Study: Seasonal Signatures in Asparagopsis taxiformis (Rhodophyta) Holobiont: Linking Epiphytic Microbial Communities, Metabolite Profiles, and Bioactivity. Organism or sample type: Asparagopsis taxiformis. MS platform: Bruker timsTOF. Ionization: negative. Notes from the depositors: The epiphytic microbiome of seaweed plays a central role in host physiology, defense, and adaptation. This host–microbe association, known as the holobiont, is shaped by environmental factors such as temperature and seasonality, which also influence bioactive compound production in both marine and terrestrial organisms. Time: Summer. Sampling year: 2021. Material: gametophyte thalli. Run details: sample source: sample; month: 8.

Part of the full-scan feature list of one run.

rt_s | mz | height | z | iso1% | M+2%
442 | 532.765 | 2.4e3 | - | - | -
442 | 144.965 | 2.1e3 | - | - | -
442 | 665.646 | 2.1e3 | - | - | -
442 | 400.868 | 1.8e3 | - | - | -
442 | 698.535 | 1.5e3 | - | - | -
442 | 671.640 | 1.4e3 | - | - | -
442 | 718.542 | 1.3e3 | - | - | -
444 | 572.720 | 5.0e3 | - | - | -
444 | 494.792 | 4.3e3 | - | - | -
444 | 239.166 | 3.2e3 | - | - | -
444 | 658.640 | 3.2e3 | - | - | -
444 | 604.960 | 3.0e3 | - | - | -
444 | 297.171 | 2.8e3 | - | - | -
444 | 694.616 | 2.2e3 | - | - | -
444 | 396.931 | 1.8e3 | - | - | -
444 | 510.805 | 1.3e3 | - | - | -
445 | 648.620 | 5.2e3 | - | - | -
445 | 180.079 | 5.0e3 | - | - | -
445 | 580.712 | 4.5e3 | - | - | -
445 | 523.981 | 3.0e3 | - | - | -
445 | 486.768 | 2.8e3 | - | - | -
445 | 637.036 | 2.4e3 | - | - | -
445 | 692.618 | 2.2e3 | - | - | -
445 | 136.892 | 1.5e3 | - | - | -
445 | 320.740 | 1.3e3 | - | - | -
446 | 646.619 | 7.0e3 | - | - | -
446 | 432.830 | 5.3e3 | - | - | -
446 | 430.832 | 5.1e3 | - | - | -
446 | 237.150 | 2.6e3 | - | - | -
446 | 484.771 | 2.4e3 | - | - | -
446 | 312.914 | 2.2e3 | - | - | -
446 | 728.550 | 2.0e3 | - | - | -
446 | 601.594 | 1.8e3 | - | - | -
446 | 428.834 | 1.6e3 | - | - | -
447 | 299.260 | 6.2e3 | - | - | -
447 | 546.726 | 5.1e3 | - | - | -
447 | 519.669 | 3.2e3 | - | - | -
447 | 667.644 | 2.9e3 | - | - | -
447 | 439.760 | 2.7e3 | - | - | -
447 | 441.758 | 2.5e3 | - | - | -
